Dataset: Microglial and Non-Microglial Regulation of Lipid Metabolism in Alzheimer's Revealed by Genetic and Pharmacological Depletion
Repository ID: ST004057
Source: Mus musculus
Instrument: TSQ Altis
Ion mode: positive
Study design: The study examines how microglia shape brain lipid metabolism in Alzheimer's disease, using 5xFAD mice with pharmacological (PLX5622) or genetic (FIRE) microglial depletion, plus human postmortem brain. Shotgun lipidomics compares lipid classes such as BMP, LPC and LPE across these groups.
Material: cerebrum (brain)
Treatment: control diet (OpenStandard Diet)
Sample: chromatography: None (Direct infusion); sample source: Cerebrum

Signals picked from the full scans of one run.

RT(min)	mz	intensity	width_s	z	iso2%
0.13	906.8	2.1e5	15	-	-
0.13	827.1	2.1e5	4	-	-
0.13	686.2	1.9e5	18	-	-
0.13	950.0	1.6e5	6	-	-
0.15	951.8	1.8e5	5	-	-
0.15	543.7	1.5e5	8	-	-
0.15	536.7	1.2e5	9	-	-
0.17	667.9	1.9e5	25	-	-
0.18	867.3	1.8e5	8	-	-
0.20	875.0	1.9e5	16	-	-
0.20	543.0	1.8e5	15	-	-
0.20	577.9	1.6e5	6	-	-
0.22	885.2	2.1e5	13	-	-
0.23	992.2	2.0e5	9	-	-
0.23	558.0	1.8e5	7	-	-
0.23	890.3	1.7e5	8	-	-
0.23	626.5	1.3e5	5	-	-
0.27	883.1	2.1e5	23	-	-
0.27	709.9	2.0e5	10	-	-
0.28	930.6	2.1e5	9	-	-
0.28	948.2	1.9e5	10	-	-
0.28	875.9	1.8e5	5	-	-
0.28	713.9	1.6e5	10	-	-
0.30	859.2	1.9e5	9	-	-
0.32	623.2	2.2e5	11	-	-
0.32	991.2	2.0e5	19	-	-
0.32	865.0	1.9e5	13	-	-
0.32	711.8	1.8e5	7	-	-
0.32	684.7	1.6e5	10	-	-
0.32	672.1	1.2e5	9	-	-
0.33	858.1	2.0e5	11	-	-
0.33	965.1	1.8e5	16	-	-
0.33	608.3	1.7e5	296	-	-
0.33	581.9	1.5e5	5	-	-
0.35	961.4	2.2e5	20	1	-
0.35	920.0	2.1e5	12	-	-
0.35	891.4	1.7e5	6	-	-
0.37	997.5	2.0e5	8	-	-
0.37	983.6	1.8e5	5	-	-
0.38	934.9	2.2e5	10	-	-
0.38	608.7	1.2e5	13	-	-
0.40	988.7	2.0e5	11	-	-
0.40	726.7	1.9e5	8	-	-
0.42	582.3	1.9e5	8	-	-
0.42	636.9	1.9e5	10	-	-
0.42	699.9	1.7e5	7	-	-
0.42	564.3	1.6e5	39	-	-
0.43	911.2	1.9e5	13	-	-
0.43	626.2	1.6e5	13	-	-
0.45	877.3	2.1e5	9	-	-
0.45	555.7	2.0e5	14	-	-
0.45	976.9	2.0e5	21	-	-
0.47	868.2	2.2e5	12	-	-
0.47	698.2	2.2e5	6	-	-
0.47	552.1	2.1e5	12	-	-
0.47	638.2	1.8e5	21	-	-
0.48	862.3	2.1e5	17	-	-
0.48	973.0	2.1e5	10	-	-
0.48	964.1	2.1e5	13	-	-
0.48	712.9	1.7e5	9	-	-
0.50	866.2	2.2e5	13	-	-
0.52	952.0	2.1e5	6	-	-
0.53	717.1	1.9e5	10	-	-
0.53	592.6	1.8e5	5	-	-
0.53	619.9	1.6e5	8	-	-
0.55	626.5	2.1e5	16	-	-
0.55	639.5	2.1e5	19	-	-
0.55	620.4	1.8e5	276	-	-
0.55	665.0	1.6e5	17	-	-
0.55	637.8	1.3e5	6	-	-
0.55	656.0	1.3e5	7	-	-
0.57	727.2	2.2e5	16	-	-
0.57	964.6	2.2e5	21	-	-
0.57	596.4	2.1e5	39	-	-
0.57	935.7	1.8e5	14	-	-
0.57	921.3	1.7e5	7	-	-
0.60	945.1	2.0e5	13	-	-
0.60	647.1	1.9e5	10	-	-
0.60	544.6	1.8e5	4	-	-
0.62	928.0	2.1e5	13	-	-
0.63	948.9	2.1e5	33	-	-
0.63	909.2	1.9e5	33	-	-
0.65	962.7	2.0e5	25	-	-
0.67	711.9	2.1e5	16	-	-
0.67	905.0	2.0e5	8	-	-
0.67	590.3	1.6e5	19	-	-
0.68	985.3	2.1e5	11	-	-
0.70	993.3	2.1e5	6	-	-
0.70	666.9	2.0e5	11	-	-
0.70	609.7	1.9e5	22	-	-
0.72	868.1	1.9e5	6	-	-
0.72	621.7	1.7e5	9	-	-
0.73	523.0	2.0e5	6	-	-
0.75	911.3	2.0e5	10	-	-
0.75	913.2	1.9e5	7	-	-
0.75	666.3	1.7e5	275	-	-
0.77	893.3	2.2e5	28	1	-
0.77	564.9	2.1e5	10	-	-
0.77	963.2	2.1e5	6	-	-
0.77	928.3	2.0e5	8	-	-
0.77	556.0	1.6e5	9	-	-
0.80	962.0	2.0e5	13	-	-
0.80	533.7	1.7e5	9	-	-
0.82	879.7	2.1e5	8	-	-
0.83	984.4	2.0e5	14	-	-
0.83	552.4	1.9e5	10	-	-
0.85	594.6	2.0e5	15	-	-
0.87	920.0	2.2e5	252	-	-
0.87	989.1	1.8e5	16	-	-
0.87	971.1	1.8e5	9	-	-
0.87	596.8	1.7e5	6	-	-
0.87	592.5	1.6e5	21	-	-
0.89	965.0	2.1e5	19	-	-
0.89	924.0	2.0e5	15	-	-
0.89	961.5	2.0e5	14	-	-
0.89	591.7	1.8e5	9	-	-
0.89	859.3	1.7e5	9	-	-
0.90	555.6	1.8e5	7	-	-
0.92	642.4	2.2e5	21	-	-
0.92	919.1	2.0e5	253	-	-
0.92	608.9	1.8e5	256	-	-
0.92	662.2	1.7e5	256	-	-
0.94	676.8	2.2e5	9	-	-
0.94	566.4	2.2e5	20	-	-
0.94	663.0	2.0e5	5	-	-
0.94	949.6	1.8e5	12	-	-
0.94	541.9	1.3e5	5	-	-
0.95	667.1	2.1e5	264	-	-
0.95	678.2	1.6e5	13	-	-
0.95	556.6	1.5e5	4	-	-
0.95	638.9	1.5e5	249	-	-
0.97	954.1	2.2e5	267	1	-
0.97	852.3	2.1e5	11	-	-
0.97	878.9	2.1e5	245	-	-
0.97	552.1	1.7e5	7	-	-
1.00	969.1	2.2e5	250	-	-
1.00	672.2	1.5e5	248	-	-
5.02	978.3	2.1e5	267	-	-
5.02	824.3	1.9e5	245	-	-
5.04	639.3	2.1e5	259	-	-
5.05	987.3	1.9e5	260	-	-
5.06	964.8	2.2e5	253	-	-
5.08	980.0	2.2e5	10	-	-
5.08	989.9	2.2e5	282	-	-
5.08	985.3	1.9e5	7	-	-
5.09	714.8	1.9e5	247	-	-
5.10	640.3	2.2e5	292	-	-
5.10	663.4	1.9e5	8	-	-
5.10	639.8	1.8e5	4	-	-
5.12	663.0	1.9e5	10	-	-
5.12	649.1	1.6e5	6	-	-
5.13	610.5	2.2e5	10	-	-
5.13	677.8	1.6e5	9	-	-
5.14	924.2	1.9e5	255	-	-
5.14	655.2	1.7e5	8	-	-
5.17	685.0	1.9e5	3	-	-
5.17	897.0	1.9e5	9	-	-
5.17	961.1	1.9e5	255	-	-
5.17	617.9	1.7e5	5	-	-
5.18	863.1	2.1e5	6	-	-
5.18	863.9	2.0e5	7	-	-
5.18	636.4	1.6e5	11	-	-
5.18	678.8	1.1e5	7	-	-
5.20	995.9	2.1e5	22	-	-
5.20	623.9	1.5e5	261	-	-
5.20	666.7	1.4e5	8	-	-
5.21	650.8	2.1e5	8	-	-
5.21	925.0	2.0e5	10	-	-
5.21	619.0	1.7e5	6	-	-
5.22	713.1	2.2e5	6	-	-
5.22	666.3	1.7e5	12	-	-
5.24	846.1	2.2e5	10	-	-
5.24	665.1	1.5e5	8	-	-
5.25	611.1	1.8e5	6	-	-
5.25	642.6	1.7e5	19	-	-
5.25	607.8	1.2e5	260	-	-
5.26	955.2	2.1e5	14	-	-
5.26	642.1	1.8e5	16	-	-
5.28	892.1	2.2e5	12	-	-
5.28	936.1	2.0e5	15	-	-
5.28	664.1	1.8e5	269	-	-
5.32	656.9	1.4e5	14	-	-
5.33	926.6	2.2e5	23	-	-
5.33	637.7	1.6e5	6	-	-
5.34	627.7	2.0e5	9	-	-
5.34	663.1	1.7e5	10	-	-
5.34	608.5	1.7e5	10	-	-
5.36	650.4	2.0e5	22	-	-
5.37	626.8	2.2e5	8	-	-
5.37	662.2	1.7e5	15	-	-
5.40	635.3	1.5e5	9	-	-
5.41	666.1	1.6e5	6	-	-
5.42	625.0	1.9e5	6	-	-
5.44	718.2	2.1e5	8	-	-
5.44	677.9	1.8e5	18	-	-
5.44	678.7	1.5e5	8	-	-
5.46	626.4	2.1e5	35	-	-
5.46	726.2	1.7e5	10	-	-
5.46	968.2	1.6e5	8	-	-
5.46	622.5	1.6e5	10	-	-
